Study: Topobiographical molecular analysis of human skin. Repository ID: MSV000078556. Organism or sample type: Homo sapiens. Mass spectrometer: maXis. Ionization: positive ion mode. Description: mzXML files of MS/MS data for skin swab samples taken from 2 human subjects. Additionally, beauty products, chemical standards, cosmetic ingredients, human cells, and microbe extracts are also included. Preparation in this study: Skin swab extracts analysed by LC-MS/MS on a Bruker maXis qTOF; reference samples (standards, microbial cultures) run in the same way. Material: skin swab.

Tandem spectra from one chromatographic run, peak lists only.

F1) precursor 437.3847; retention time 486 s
<peaks>
435.2134 -- 999
418.3686 -- 824
167.0879 -- 799
195.1255 -- 774
391.3341 -- 724
421.3536 -- 699
199.1475 -- 674
135.0803 -- 624
149.1340 -- 624
171.1995 -- 624
162.0960 -- 599
187.1512 -- 599
194.1046 -- 599
420.3516 -- 599
173.1274 -- 575
186.0973 -- 575
126.9787 -- 549
212.1256 -- 549
225.1275 -- 549
371.2107 -- 549
159.1201 -- 524
197.1448 -- 524
215.1422 -- 524
217.0303 -- 524
255.1642 -- 524
206.1135 -- 500
213.1230 -- 500
222.1304 -- 500
</peaks>

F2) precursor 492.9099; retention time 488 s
<peaks>
482.3663 -- 999
173.1527 -- 749
481.8764 -- 524
484.3496 -- 475
482.4348 -- 450
477.3781 -- 437
491.3771 -- 437
115.1104 -- 412
116.1173 -- 387
177.1142 -- 375
328.3511 -- 362
201.1285 -- 350
272.1868 -- 337
177.0945 -- 312
298.7253 -- 312
353.1213 -- 312
457.3824 -- 312
484.8477 -- 312
91.0596 -- 300
117.0924 -- 300
133.0872 -- 300
204.1543 -- 300
250.2092 -- 300
418.3077 -- 300
105.0678 -- 287
193.1529 -- 287
196.0681 -- 287
203.1838 -- 287
</peaks>

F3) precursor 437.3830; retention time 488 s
<peaks>
149.1354 -- 999
195.1282 -- 702
420.3210 -- 702
176.1518 -- 648
239.1431 -- 648
387.3340 -- 648
105.0710 -- 621
121.0691 -- 621
123.1185 -- 594
137.1297 -- 594
406.8221 -- 594
419.3772 -- 594
116.0638 -- 567
241.1397 -- 567
133.0886 -- 540
172.0904 -- 540
295.9277 -- 540
372.9598 -- 540
135.1196 -- 513
161.0926 -- 513
173.1406 -- 513
185.1411 -- 513
217.1564 -- 513
252.1527 -- 513
331.2832 -- 513
382.3063 -- 513
383.2516 -- 513
420.3768 -- 513
</peaks>

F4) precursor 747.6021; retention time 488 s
<peaks>
647.4601 -- 999
744.5945 -- 744
330.2418 -- 701
744.5513 -- 680
155.1027 -- 617
579.7259 -- 617
745.5335 -- 617
382.2363 -- 595
564.4365 -- 595
243.1695 -- 574
299.2342 -- 574
243.1478 -- 553
327.7517 -- 553
649.5175 -- 553
745.6041 -- 553
744.9799 -- 531
257.2488 -- 510
263.1470 -- 510
411.2456 -- 510
484.3452 -- 510
545.7225 -- 510
190.1334 -- 489
328.7620 -- 489
366.1332 -- 489
745.4551 -- 489
746.0465 -- 489
115.1135 -- 468
133.0888 -- 468
</peaks>

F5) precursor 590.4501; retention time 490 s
<peaks>
510.4362 -- 999
493.4106 -- 596
511.4399 -- 319
494.4156 -- 247
495.4072 -- 162
515.3951 -- 131
343.3187 -- 106
283.1759 -- 100
183.1444 -- 87
253.1450 -- 81
304.9535 -- 81
269.2620 -- 72
307.1171 -- 72
209.1591 -- 69
315.2013 -- 69
429.2649 -- 69
437.2566 -- 69
152.0718 -- 66
229.1219 -- 66
261.2313 -- 66
285.2513 -- 66
299.0553 -- 66
539.4744 -- 66
177.1155 -- 62
569.4839 -- 62
187.1132 -- 59
299.2978 -- 59
569.5189 -- 59
</peaks>

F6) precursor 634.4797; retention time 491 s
<peaks>
554.4625 -- 999
559.4169 -- 337
555.4626 -- 298
537.4312 -- 225
632.5643 -- 195
538.4401 -- 146
141.1139 -- 112
634.4833 -- 99
415.3564 -- 89
328.2070 -- 86
553.0907 -- 79
241.2787 -- 76
603.3090 -- 76
631.3779 -- 76
145.1050 -- 73
281.1391 -- 73
597.4627 -- 73
343.3224 -- 69
585.3635 -- 69
631.4379 -- 69
207.1768 -- 66
236.2157 -- 66
311.2952 -- 66
428.3673 -- 66
539.4537 -- 66
631.2830 -- 66
253.2191 -- 63
269.2359 -- 63
</peaks>

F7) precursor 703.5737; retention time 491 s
<peaks>
365.1373 -- 999
366.1392 -- 164
603.4485 -- 138
604.4390 -- 121
393.2969 -- 102
700.9743 -- 102
700.5091 -- 95
701.4282 -- 95
166.0871 -- 88
144.0785 -- 85
419.2150 -- 85
169.1245 -- 82
672.9612 -- 82
377.2380 -- 79
292.2145 -- 75
575.4005 -- 75
698.4760 -- 75
494.2675 -- 72
537.4858 -- 72
699.3775 -- 72
219.1298 -- 69
221.1476 -- 69
293.2998 -- 69
297.2528 -- 69
337.1079 -- 69
343.1582 -- 69
446.3759 -- 69
515.3117 -- 69
</peaks>

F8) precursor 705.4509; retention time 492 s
<peaks>
585.4265 -- 999
365.1350 -- 709
586.4364 -- 253
366.1371 -- 250
377.3230 -- 235
239.0919 -- 176
604.4474 -- 176
603.4518 -- 151
587.4342 -- 139
606.4666 -- 139
309.1190 -- 128
601.4351 -- 125
605.4419 -- 121
208.1338 -- 110
605.4893 -- 110
333.7814 -- 106
479.0213 -- 103
695.5050 -- 99
163.0757 -- 95
261.0932 -- 95
265.0999 -- 95
284.1107 -- 95
664.9338 -- 95
204.1486 -- 92
255.1515 -- 92
287.1479 -- 92
330.2418 -- 92
541.4141 -- 92
</peaks>

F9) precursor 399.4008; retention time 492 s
<peaks>
381.3506 -- 999
397.3335 -- 609
105.0707 -- 291
271.2363 -- 285
339.3085 -- 278
382.3592 -- 252
273.2145 -- 238
175.1478 -- 232
273.2539 -- 232
161.1304 -- 212
109.1008 -- 179
220.2143 -- 179
247.2357 -- 179
392.2330 -- 179
297.2647 -- 172
143.0945 -- 165
173.1323 -- 165
185.1573 -- 165
296.2938 -- 165
350.3953 -- 165
137.1328 -- 159
159.1184 -- 159
241.1922 -- 159
259.2427 -- 159
397.3894 -- 159
147.1186 -- 152
157.1089 -- 152
168.1305 -- 152
</peaks>

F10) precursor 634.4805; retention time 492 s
<peaks>
554.4641 -- 999
555.4663 -- 585
559.4156 -- 432
537.4395 -- 308
538.4383 -- 245
539.4468 -- 153
634.4763 -- 95
141.1130 -- 90
630.4840 -- 90
632.5568 -- 79
255.2595 -- 76
309.1944 -- 69
241.1891 -- 66
356.7962 -- 66
559.4874 -- 66
109.1005 -- 63
209.1275 -- 63
217.0450 -- 63
226.9451 -- 63
112.0884 -- 61
283.2776 -- 61
319.0219 -- 61
163.0760 -- 58
253.2811 -- 58
265.1700 -- 58
302.9430 -- 58
176.1545 -- 55
177.1137 -- 55
</peaks>

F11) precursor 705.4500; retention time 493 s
<peaks>
585.4291 -- 999
365.1375 -- 856
586.4341 -- 503
366.1382 -- 304
605.4435 -- 211
604.4448 -- 191
587.4493 -- 169
309.1268 -- 128
603.4361 -- 128
239.0860 -- 123
405.2915 -- 113
338.1974 -- 111
142.9399 -- 108
703.4912 -- 106
287.1485 -- 103
183.0970 -- 98
626.5243 -- 91
702.4891 -- 86
377.3210 -- 83
265.1079 -- 78
353.1587 -- 78
601.4101 -- 78
361.2729 -- 75
131.0046 -- 73
215.1831 -- 73
285.1285 -- 73
703.5422 -- 73
514.3940 -- 70
</peaks>

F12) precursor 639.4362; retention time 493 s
<peaks>
559.4178 -- 999
560.4216 -- 356
637.4652 -- 121
133.0845 -- 46
561.4244 -- 39
628.9460 -- 33
631.4277 -- 32
629.4581 -- 26
556.4753 -- 25
636.5014 -- 23
365.1372 -- 21
</peaks>

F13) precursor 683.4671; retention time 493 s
<peaks>
603.4446 -- 999
604.4481 -- 302
605.4500 -- 164
559.4186 -- 152
599.4955 -- 79
366.1366 -- 64
560.4241 -- 62
141.1106 -- 48
600.4896 -- 46
583.4875 -- 42
606.4559 -- 37
582.4745 -- 28
199.1287 -- 27
365.1392 -- 27
561.4127 -- 26
681.4982 -- 26
111.1138 -- 24
153.0936 -- 24
491.3896 -- 24
604.0217 -- 24
680.4576 -- 24
337.0953 -- 23
537.4307 -- 23
603.3679 -- 23
267.0220 -- 22
338.1019 -- 22
355.7820 -- 22
409.2521 -- 22
</peaks>

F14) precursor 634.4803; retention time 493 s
<peaks>
554.4622 -- 999
537.4343 -- 717
555.4630 -- 605
559.4166 -- 382
538.4471 -- 205
494.2983 -- 183
133.0842 -- 180
355.7962 -- 161
556.4626 -- 158
628.9573 -- 143
328.2020 -- 133
629.4686 -- 124
631.4264 -- 121
293.1841 -- 112
265.1631 -- 102
409.3366 -- 102
177.1093 -- 99
327.1957 -- 99
632.3928 -- 99
343.3221 -- 90
632.4640 -- 90
119.1059 -- 87
178.1234 -- 87
304.6967 -- 87
334.7812 -- 87
360.2260 -- 84
221.1418 -- 81
294.6840 -- 81
</peaks>

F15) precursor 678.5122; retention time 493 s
<peaks>
598.4869 -- 999
599.4932 -- 462
365.1368 -- 460
603.4430 -- 365
581.4596 -- 316
337.1052 -- 271
582.4822 -- 171
675.4662 -- 113
676.5987 -- 104
133.0888 -- 99
600.4969 -- 99
124.9925 -- 86
178.1181 -- 63
366.1370 -- 63
425.0652 -- 61
367.1411 -- 59
347.2611 -- 56
437.3233 -- 56
637.4128 -- 56
660.5203 -- 56
251.1623 -- 52
300.3221 -- 52
245.1797 -- 47
377.7945 -- 47
673.4907 -- 47
365.2778 -- 45
111.1117 -- 43
135.1196 -- 43
</peaks>

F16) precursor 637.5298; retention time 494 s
<peaks>
559.4173 -- 999
554.4628 -- 325
560.4188 -- 278
555.4615 -- 275
133.0867 -- 121
561.4240 -- 121
628.9670 -- 119
629.4520 -- 110
635.4394 -- 92
178.1100 -- 76
102.0671 -- 65
635.4887 -- 65
221.1357 -- 63
227.1248 -- 63
630.0197 -- 56
329.2458 -- 54
537.4352 -- 52
336.2597 -- 51
487.9400 -- 51
338.1145 -- 49
117.0383 -- 45
124.0782 -- 45
225.1454 -- 45
629.9419 -- 45
109.1046 -- 43
168.1021 -- 43
556.4636 -- 43
111.0740 -- 42
</peaks>

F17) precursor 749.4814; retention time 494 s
<peaks>
629.4635 -- 999
630.4622 -- 628
649.4775 -- 441
648.4734 -- 275
173.1534 -- 253
115.1094 -- 227
231.1971 -- 205
193.0479 -- 192
449.3243 -- 175
157.1249 -- 170
669.5074 -- 166
239.0836 -- 161
233.1749 -- 157
646.4472 -- 157
142.9353 -- 140
283.1166 -- 140
309.1318 -- 140
746.6610 -- 131
298.7389 -- 126
116.1158 -- 122
543.3792 -- 122
126.0662 -- 118
561.4005 -- 118
744.5727 -- 118
345.0783 -- 113
244.1564 -- 109
269.7124 -- 109
272.1946 -- 109
</peaks>

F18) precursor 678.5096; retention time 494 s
<peaks>
598.4865 -- 999
599.4935 -- 433
365.1350 -- 361
581.4649 -- 341
603.4400 -- 219
600.4943 -- 113
337.1032 -- 100
582.4662 -- 67
598.5827 -- 56
338.1077 -- 48
675.5057 -- 48
366.1349 -- 47
583.4655 -- 45
127.1356 -- 42
601.5033 -- 42
652.4039 -- 42
676.6056 -- 42
678.4996 -- 41
177.1127 -- 39
439.2129 -- 39
283.2935 -- 38
299.2957 -- 38
337.2047 -- 38
387.3383 -- 38
489.3596 -- 38
116.0830 -- 36
265.1602 -- 36
321.1740 -- 36
</peaks>

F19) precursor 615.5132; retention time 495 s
<peaks>
607.4423 -- 999
606.9423 -- 785
613.4669 -- 578
329.2446 -- 561
177.1109 -- 454
612.5079 -- 413
609.9279 -- 363
281.2491 -- 322
133.0849 -- 314
265.1601 -- 289
537.4388 -- 289
557.4021 -- 289
607.9409 -- 273
146.0950 -- 248
608.0848 -- 248
472.3428 -- 231
183.1336 -- 223
552.4828 -- 223
595.3212 -- 215
125.0924 -- 206
212.1487 -- 206
606.0714 -- 206
145.1041 -- 198
600.5673 -- 198
</peaks>

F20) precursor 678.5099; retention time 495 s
<peaks>
598.4893 -- 999
365.1355 -- 859
337.1059 -- 328
599.4971 -- 302
603.4442 -- 267
581.4619 -- 239
366.1381 -- 167
600.4949 -- 130
338.1046 -- 88
675.4785 -- 86
582.4695 -- 84
583.4665 -- 69
133.0887 -- 67
676.5020 -- 59
393.2101 -- 57
287.2630 -- 53
222.1392 -- 51
338.3228 -- 51
152.9976 -- 49
209.1475 -- 47
343.3113 -- 47
442.4273 -- 47
503.5359 -- 47
283.2641 -- 45
367.1396 -- 45
259.1721 -- 43
267.2591 -- 43
329.2415 -- 43
</peaks>

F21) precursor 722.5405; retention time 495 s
<peaks>
642.5103 -- 999
643.5178 -- 705
647.4663 -- 316
644.5145 -- 196
625.4767 -- 181
626.5210 -- 158
337.1063 -- 153
283.2667 -- 85
720.3602 -- 83
435.7651 -- 75
585.4318 -- 75
310.2505 -- 68
365.1407 -- 65
643.4474 -- 65
279.1555 -- 63
267.1778 -- 60
139.0514 -- 58
405.2674 -- 58
111.0739 -- 55
130.0486 -- 55
149.1001 -- 55
245.0831 -- 55
293.2282 -- 55
387.2869 -- 55
626.1377 -- 55
627.5255 -- 55
440.2635 -- 53
598.4820 -- 53
</peaks>

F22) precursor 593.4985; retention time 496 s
<peaks>
585.4310 -- 999
177.1128 -- 973
584.9268 -- 959
133.0869 -- 559
587.3998 -- 559
591.4269 -- 493
463.2562 -- 426
589.5381 -- 426
146.0950 -- 400
459.2975 -- 400
586.9677 -- 386
340.2531 -- 360
159.0975 -- 346
215.1230 -- 320
458.7906 -- 320
522.2861 -- 320
144.0737 -- 306
159.1151 -- 306
166.0845 -- 306
276.2267 -- 306
297.2357 -- 306
311.2636 -- 306
347.1758 -- 306
470.7196 -- 306
115.0720 -- 293
134.0895 -- 293
188.1236 -- 293
295.6951 -- 293
</peaks>

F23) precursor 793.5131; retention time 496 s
<peaks>
673.4860 -- 999
692.5038 -- 344
674.4902 -- 266
691.4976 -- 196
675.4929 -- 186
693.5027 -- 186
713.5356 -- 100
135.0803 -- 93
366.1446 -- 93
629.4587 -- 93
123.1167 -- 90
233.0816 -- 87
148.0022 -- 83
195.0560 -- 83
481.3829 -- 83
689.4825 -- 83
791.5752 -- 83
630.4575 -- 80
141.1224 -- 74
200.1569 -- 74
273.1849 -- 74
324.1957 -- 74
463.2433 -- 74
587.4399 -- 74
676.5074 -- 74
714.5496 -- 74
311.1479 -- 71
353.9700 -- 71
</peaks>

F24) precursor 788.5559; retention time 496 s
<peaks>
691.4972 -- 999
692.4980 -- 401
673.4881 -- 187
693.5034 -- 94
786.6052 -- 41
687.5325 -- 40
337.1025 -- 37
193.1059 -- 36
173.0935 -- 34
233.1582 -- 34
233.0755 -- 32
135.0895 -- 31
143.1111 -- 31
191.1794 -- 31
335.2214 -- 30
786.3812 -- 30
111.1180 -- 29
457.3565 -- 29
585.4417 -- 29
762.9307 -- 29
265.1020 -- 27
277.1031 -- 27
300.2772 -- 27
367.1383 -- 27
650.2524 -- 27
707.4673 -- 27
273.1981 -- 26
280.2563 -- 26
</peaks>

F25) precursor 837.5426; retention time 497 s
<peaks>
717.5102 -- 999
736.5207 -- 633
735.5173 -- 320
719.5165 -- 293
737.5284 -- 273
283.1162 -- 246
835.5780 -- 226
107.0870 -- 193
750.4191 -- 193
718.5189 -- 180
649.9736 -- 173
706.4018 -- 173
241.2015 -- 160
645.4446 -- 160
835.6213 -- 160
200.1569 -- 153
243.1570 -- 153
563.4969 -- 153
835.4289 -- 153
219.1681 -- 147
239.0878 -- 147
271.1544 -- 147
666.5168 -- 147
749.4183 -- 147
255.1579 -- 140
377.2612 -- 140
454.0585 -- 140
481.3567 -- 140
</peaks>

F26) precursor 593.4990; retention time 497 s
<peaks>
584.9236 -- 999
585.4318 -- 575
133.0873 -- 418
102.0642 -- 313
591.4212 -- 300
177.1092 -- 287
590.4688 -- 268
587.8944 -- 261
591.3835 -- 248
494.4134 -- 215
575.5254 -- 196
191.1492 -- 189
459.2933 -- 189
125.0947 -- 183
450.3321 -- 176
241.1274 -- 170
585.9388 -- 170
534.4800 -- 163
586.9244 -- 163
124.0738 -- 157
131.0712 -- 157
155.1077 -- 157
552.3148 -- 157
144.0809 -- 150
339.1171 -- 150
573.4095 -- 150
100.0881 -- 144
141.1177 -- 144
</peaks>

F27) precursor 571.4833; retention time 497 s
<peaks>
562.9138 -- 999
563.4151 -- 834
563.9144 -- 685
133.0843 -- 537
565.3854 -- 537
124.0805 -- 462
565.9019 -- 306
337.1138 -- 281
424.3644 -- 281
487.3210 -- 256
568.4492 -- 248
134.0953 -- 239
144.0809 -- 223
317.2841 -- 223
519.9123 -- 223
569.4235 -- 223
365.1447 -- 215
123.1233 -- 206
314.2772 -- 206
326.2109 -- 206
397.3412 -- 206
539.4930 -- 206
117.0856 -- 198
287.1519 -- 198
222.1393 -- 190
433.3241 -- 190
439.2534 -- 190
504.3440 -- 190
</peaks>

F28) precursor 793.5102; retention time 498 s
<peaks>
673.4818 -- 999
674.4901 -- 728
337.1027 -- 243
693.5064 -- 237
691.4873 -- 160
512.3686 -- 149
365.1383 -- 138
133.0819 -- 132
195.0583 -- 132
477.3551 -- 132
790.6786 -- 132
345.0378 -- 127
433.3149 -- 127
454.3593 -- 127
477.3213 -- 127
530.9968 -- 127
133.1025 -- 121
265.1024 -- 121
469.3833 -- 121
763.4196 -- 121
791.5671 -- 121
177.1270 -- 116
224.1680 -- 116
287.1519 -- 116
293.1636 -- 116
407.3196 -- 116
550.3820 -- 116
567.4023 -- 116
</peaks>

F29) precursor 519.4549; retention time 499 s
<peaks>
510.8905 -- 999
173.1530 -- 511
511.3943 -- 455
513.3715 -- 367
511.8946 -- 316
117.0902 -- 257
301.2138 -- 184
298.7390 -- 180
243.1816 -- 176
233.1766 -- 158
269.7188 -- 154
512.3849 -- 151
115.1103 -- 147
241.2027 -- 136
185.1357 -- 125
248.2872 -- 125
231.1944 -- 114
272.1998 -- 107
481.3940 -- 103
149.1315 -- 99
513.4717 -- 99
272.7020 -- 95
356.7698 -- 95
251.2125 -- 92
174.1575 -- 88
261.1991 -- 88
327.2998 -- 88
514.3916 -- 88
</peaks>

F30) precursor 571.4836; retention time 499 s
<peaks>
563.4125 -- 999
563.9041 -- 612
155.1125 -- 571
178.1100 -- 550
536.3984 -- 550
211.2404 -- 530
349.1346 -- 530
304.2941 -- 510
527.9860 -- 510
199.1314 -- 490
446.3254 -- 490
539.9918 -- 490
543.8845 -- 490
177.1123 -- 469
221.1436 -- 469
294.1687 -- 469
355.2242 -- 469
137.0587 -- 449
212.1401 -- 449
252.1652 -- 449
273.1914 -- 449
404.1075 -- 449
562.9196 -- 449
113.1223 -- 428
267.0804 -- 428
279.1622 -- 428
318.1736 -- 428
343.2082 -- 428
</peaks>

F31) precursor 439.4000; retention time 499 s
<peaks>
149.1340 -- 999
123.0814 -- 690
149.0976 -- 690
149.0579 -- 617
421.3440 -- 599
107.0878 -- 472
324.3246 -- 472
137.1332 -- 454
143.1016 -- 454
121.1019 -- 436
259.1658 -- 436
274.1783 -- 436
417.2429 -- 436
163.1508 -- 418
241.1983 -- 418
133.1016 -- 399
160.1224 -- 399
189.1513 -- 399
273.2670 -- 399
408.2430 -- 399
124.1203 -- 381
135.0988 -- 381
201.1613 -- 381
225.1634 -- 381
230.2067 -- 381
437.3023 -- 381
95.0857 -- 363
135.1172 -- 363
</peaks>

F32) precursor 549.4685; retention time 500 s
<peaks>
540.9004 -- 999
541.4058 -- 818
541.9017 -- 344
133.0845 -- 237
543.8751 -- 237
532.3721 -- 231
483.3916 -- 225
543.3762 -- 225
547.4388 -- 206
141.1696 -- 187
337.0972 -- 187
406.2568 -- 187
542.3974 -- 187
334.2065 -- 169
219.1357 -- 162
435.5080 -- 162
541.0088 -- 162
101.0632 -- 150
295.6883 -- 150
313.1924 -- 150
397.2421 -- 150
521.8680 -- 150
111.0782 -- 144
213.1433 -- 144
215.1189 -- 144
264.2641 -- 144
318.2019 -- 144
341.3138 -- 144
</peaks>

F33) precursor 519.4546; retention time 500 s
<peaks>
510.8929 -- 999
511.3911 -- 407
511.8980 -- 277
513.3645 -- 234
173.1537 -- 219
117.0916 -- 188
385.8054 -- 177
232.1990 -- 173
513.8681 -- 165
514.3565 -- 165
233.1743 -- 161
175.1326 -- 158
328.2646 -- 158
231.1983 -- 138
428.3097 -- 127
327.7554 -- 119
111.0698 -- 111
514.3913 -- 108
177.0978 -- 104
517.3721 -- 104
203.1667 -- 100
384.2331 -- 100
180.1832 -- 96
385.9343 -- 96
356.7773 -- 92
510.3991 -- 92
219.1945 -- 88
251.1909 -- 88
</peaks>

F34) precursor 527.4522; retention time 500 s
<peaks>
518.8881 -- 999
519.3925 -- 576
524.3566 -- 289
521.3634 -- 203
524.8704 -- 164
525.3701 -- 150
521.8679 -- 139
524.5024 -- 134
525.5145 -- 134
520.3904 -- 111
191.1079 -- 106
524.4112 -- 106
133.0852 -- 75
395.2394 -- 75
243.1477 -- 72
496.8125 -- 72
159.1201 -- 70
310.6956 -- 70
507.4028 -- 70
261.1253 -- 67
276.1572 -- 67
297.3214 -- 67
355.7978 -- 67
384.2292 -- 67
402.2909 -- 67
413.2560 -- 67
475.3641 -- 67
510.3787 -- 67
</peaks>

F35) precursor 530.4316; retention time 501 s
<peaks>
527.4026 -- 999
527.9025 -- 854
518.8851 -- 625
528.4082 -- 625
519.8868 -- 580
519.3876 -- 488
521.3694 -- 473
520.3929 -- 305
521.8806 -- 305
528.8986 -- 305
336.2415 -- 229
395.2166 -- 229
124.0783 -- 221
181.0891 -- 206
525.2894 -- 206
217.0802 -- 198
399.2816 -- 198
349.7219 -- 191
161.1405 -- 183
237.2191 -- 183
253.2779 -- 183
254.1425 -- 183
402.2909 -- 183
230.1524 -- 175
227.1278 -- 168
309.7080 -- 168
421.2856 -- 168
495.4572 -- 168
</peaks>

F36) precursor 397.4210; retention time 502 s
<peaks>
161.1293 -- 999
261.2550 -- 999
147.1179 -- 882
236.9885 -- 749
217.1973 -- 682
109.0997 -- 616
135.1247 -- 599
175.1495 -- 599
288.2749 -- 549
297.2974 -- 516
137.1386 -- 500
105.0698 -- 466
241.1989 -- 449
95.0896 -- 416
173.1360 -- 416
299.2700 -- 416
394.2241 -- 416
97.1030 -- 400
111.1148 -- 400
133.1012 -- 400
163.1482 -- 400
201.1610 -- 400
287.8733 -- 400
93.0685 -- 383
180.2072 -- 383
203.1808 -- 383
289.2784 -- 383
117.0749 -- 366
</peaks>

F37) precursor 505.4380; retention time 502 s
<peaks>
496.8720 -- 999
497.3747 -- 370
497.8776 -- 285
133.0864 -- 167
370.7334 -- 160
499.8577 -- 138
503.3620 -- 138
499.3612 -- 105
177.1117 -- 102
443.8337 -- 102
439.1962 -- 95
425.3233 -- 92
336.7521 -- 88
187.1077 -- 82
203.1582 -- 82
297.2837 -- 79
500.3598 -- 79
131.0801 -- 75
253.9111 -- 75
362.7208 -- 75
373.2056 -- 75
433.2950 -- 75
243.2996 -- 72
254.1457 -- 72
355.7903 -- 72
377.2341 -- 72
95.0857 -- 69
227.1428 -- 69
</peaks>

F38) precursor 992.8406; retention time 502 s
<peaks>
267.2397 -- 999
976.7552 -- 838
133.0844 -- 774
419.3493 -- 741
480.1316 -- 709
278.1797 -- 677
223.1421 -- 644
336.1868 -- 644
477.2647 -- 644
606.4631 -- 644
701.9537 -- 644
756.4856 -- 644
187.1050 -- 612
245.2263 -- 612
353.1735 -- 612
518.3176 -- 612
989.7609 -- 612
975.6939 -- 580
989.6182 -- 548
990.6740 -- 516
</peaks>

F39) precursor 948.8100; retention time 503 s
<peaks>
931.6982 -- 999
219.1944 -- 706
97.1030 -- 536
549.3978 -- 536
585.6990 -- 536
933.6717 -- 536
337.1031 -- 512
369.1868 -- 512
517.4441 -- 512
917.7388 -- 512
332.8664 -- 487
441.2820 -- 487
598.4105 -- 487
879.7054 -- 487
932.6857 -- 487
133.0841 -- 463
161.1177 -- 463
173.1117 -- 463
191.1408 -- 463
242.1224 -- 463
547.3909 -- 463
634.2837 -- 463
736.4078 -- 463
945.7313 -- 463
947.0751 -- 463
946.6856 -- 365
</peaks>

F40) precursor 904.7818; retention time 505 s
<peaks>
133.0842 -- 999
888.6595 -- 655
341.3396 -- 568
365.1387 -- 500
827.4817 -- 500
901.6873 -- 500
411.3383 -- 465
184.0713 -- 448
121.1019 -- 431
173.1615 -- 431
241.9648 -- 431
125.0969 -- 396
173.1170 -- 396
724.6122 -- 396
338.1072 -- 379
901.6085 -- 379
203.1328 -- 362
255.1769 -- 362
257.0256 -- 362
265.1667 -- 362
678.4637 -- 362
127.1401 -- 327
147.1134 -- 327
259.1178 -- 327
386.2820 -- 327
874.6238 -- 327
902.6301 -- 327
887.6612 -- 241
</peaks>

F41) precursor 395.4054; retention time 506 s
<peaks>
159.1170 -- 999
133.1012 -- 957
145.1010 -- 790
147.1153 -- 680
105.0690 -- 481
247.2406 -- 400
241.1938 -- 328
161.1333 -- 304
131.0839 -- 300
275.2730 -- 300
109.1005 -- 290
297.2596 -- 262
199.1517 -- 252
283.2379 -- 247
255.2111 -- 243
393.2954 -- 233
121.1027 -- 219
301.2870 -- 219
149.0249 -- 209
157.1004 -- 209
130.0789 -- 200
290.2896 -- 200
117.0709 -- 186
337.1101 -- 186
215.1817 -- 181
315.3077 -- 181
134.1045 -- 171
179.1807 -- 166
</peaks>

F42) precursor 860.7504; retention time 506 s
<peaks>
843.6391 -- 999
469.3147 -- 439
95.0412 -- 317
97.0992 -- 305
105.0720 -- 305
153.1232 -- 292
479.2654 -- 292
817.5374 -- 292
321.1300 -- 280
564.4417 -- 280
255.2375 -- 268
469.2802 -- 268
496.9592 -- 268
334.2177 -- 256
371.1690 -- 256
449.1869 -- 256
575.4304 -- 256
799.6710 -- 256
137.1310 -- 244
177.1086 -- 244
267.1359 -- 232
349.1758 -- 232
389.3012 -- 232
518.3542 -- 232
519.3597 -- 232
799.6260 -- 232
819.8757 -- 232
844.6439 -- 232
</peaks>

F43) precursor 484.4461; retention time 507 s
<peaks>
211.1337 -- 999
193.1223 -- 264
99.0425 -- 174
212.1367 -- 169
175.1124 -- 150
423.3536 -- 95
107.0891 -- 90
481.3484 -- 90
105.0767 -- 69
101.0679 -- 66
141.1189 -- 66
151.1095 -- 66
308.2648 -- 66
401.2710 -- 66
125.0604 -- 63
133.0970 -- 63
223.8378 -- 63
300.2844 -- 63
113.0564 -- 61
172.1245 -- 61
441.3787 -- 61
119.0908 -- 58
123.1124 -- 58
129.0551 -- 58
157.0945 -- 55
194.1215 -- 55
326.3081 -- 55
469.3664 -- 55
</peaks>

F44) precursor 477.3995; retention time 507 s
<peaks>
277.1463 -- 999
361.3138 -- 871
192.1017 -- 666
147.1135 -- 640
222.1839 -- 640
221.1212 -- 589
251.2003 -- 589
121.1042 -- 564
441.3745 -- 564
193.1006 -- 538
444.3957 -- 538
201.1654 -- 512
225.0443 -- 512
95.0838 -- 487
111.0866 -- 487
337.1052 -- 487
</peaks>

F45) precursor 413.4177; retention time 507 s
<peaks>
395.3684 -- 999
411.3608 -- 424
396.3683 -- 261
105.0695 -- 154
161.1317 -- 147
151.1115 -- 127
135.1169 -- 121
159.1147 -- 116
301.1458 -- 107
213.1628 -- 95
339.3013 -- 94
353.3212 -- 94
145.0994 -- 92
160.1200 -- 92
261.2582 -- 90
354.3257 -- 84
131.0824 -- 81
147.1175 -- 81
165.1284 -- 81
178.1277 -- 77
117.0701 -- 75
163.0747 -- 73
235.2384 -- 73
247.2422 -- 73
397.3775 -- 73
191.1425 -- 72
119.0876 -- 70
149.1326 -- 70
</peaks>

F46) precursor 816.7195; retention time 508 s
<peaks>
799.6073 -- 999
800.6307 -- 784
385.3567 -- 764
337.0991 -- 705
365.1367 -- 666
814.6047 -- 588
248.0838 -- 529
262.0903 -- 509
97.0992 -- 470
173.1537 -- 470
227.1310 -- 470
437.2653 -- 451
470.2929 -- 451
608.4435 -- 451
132.0815 -- 431
167.1060 -- 431
369.2713 -- 431
430.2487 -- 431
781.5404 -- 431
207.0997 -- 411
297.2016 -- 411
311.1270 -- 411
340.2350 -- 411
429.2333 -- 411
501.3614 -- 411
520.3933 -- 411
561.3423 -- 411
813.6362 -- 411
</peaks>

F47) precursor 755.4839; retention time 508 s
<peaks>
365.1360 -- 999
366.1398 -- 302
173.1507 -- 81
746.5495 -- 71
301.2173 -- 58
752.0700 -- 58
247.1889 -- 56
540.4313 -- 56
466.2957 -- 52
244.1752 -- 51
337.0882 -- 51
753.5537 -- 51
214.1545 -- 49
367.1324 -- 49
489.4040 -- 49
511.3163 -- 49
231.1926 -- 47
270.2321 -- 47
305.2525 -- 47
330.2383 -- 42
441.3536 -- 42
561.4146 -- 42
690.4701 -- 42
743.0609 -- 42
753.0121 -- 42
110.0689 -- 40
187.1269 -- 40
302.8083 -- 40
</peaks>

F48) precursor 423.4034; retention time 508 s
<peaks>
327.2685 -- 999
105.0687 -- 534
217.1967 -- 345
119.0846 -- 341
107.0846 -- 318
121.1013 -- 308
201.1598 -- 276
259.2006 -- 272
191.1773 -- 258
193.1546 -- 249
339.2659 -- 249
219.1733 -- 244
120.0909 -- 221
161.1299 -- 203
241.1971 -- 198
111.1122 -- 193
175.1495 -- 193
189.1617 -- 189
328.2731 -- 189
177.1635 -- 184
109.0999 -- 161
149.1347 -- 161
163.1126 -- 161
177.1285 -- 161
179.1801 -- 161
340.2722 -- 156
135.1183 -- 152
207.1746 -- 152
</peaks>

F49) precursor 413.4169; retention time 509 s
<peaks>
395.3683 -- 999
396.3672 -- 357
411.3640 -- 332
173.1256 -- 215
199.1555 -- 215
159.1160 -- 190
213.1651 -- 175
119.0860 -- 171
117.0719 -- 153
353.3159 -- 153
133.1001 -- 146
313.2814 -- 146
171.1201 -- 142
177.1260 -- 142
191.1412 -- 128
354.3300 -- 124
145.1036 -- 120
241.1920 -- 120
147.1133 -- 117
247.2431 -- 113
249.2645 -- 113
221.2117 -- 109
232.2080 -- 109
187.1457 -- 106
142.0806 -- 102
197.1609 -- 102
105.0689 -- 98
144.0951 -- 91
</peaks>

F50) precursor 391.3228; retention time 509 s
<peaks>
149.0230 -- 999
167.0343 -- 317
195.1231 -- 137
147.1171 -- 127
150.0227 -- 110
121.0306 -- 94
186.1488 -- 94
353.3154 -- 90
319.2241 -- 84
128.0631 -- 80
135.1195 -- 77
255.2054 -- 77
168.0324 -- 70
222.1155 -- 67
229.0405 -- 67
241.1920 -- 67
260.2263 -- 67
356.2065 -- 67
389.2379 -- 67
164.0765 -- 63
171.1161 -- 63
213.1675 -- 63
311.2810 -- 63
340.7922 -- 63
</peaks>

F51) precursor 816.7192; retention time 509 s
<peaks>
477.3582 -- 999
800.6177 -- 833
813.6181 -- 721
365.1378 -- 684
654.6114 -- 610
341.3504 -- 592
353.2145 -- 592
799.6223 -- 555
312.3097 -- 481
225.1573 -- 462
133.0841 -- 444
189.0901 -- 444
307.1761 -- 444
562.5010 -- 444
182.0562 -- 425
295.2711 -- 425
309.2566 -- 425
351.2069 -- 425
610.4552 -- 425
227.1966 -- 407
367.0162 -- 407
479.3518 -- 407
756.5891 -- 407
774.8335 -- 407
98.0575 -- 388
203.1638 -- 388
379.1673 -- 388
655.5358 -- 388
</peaks>
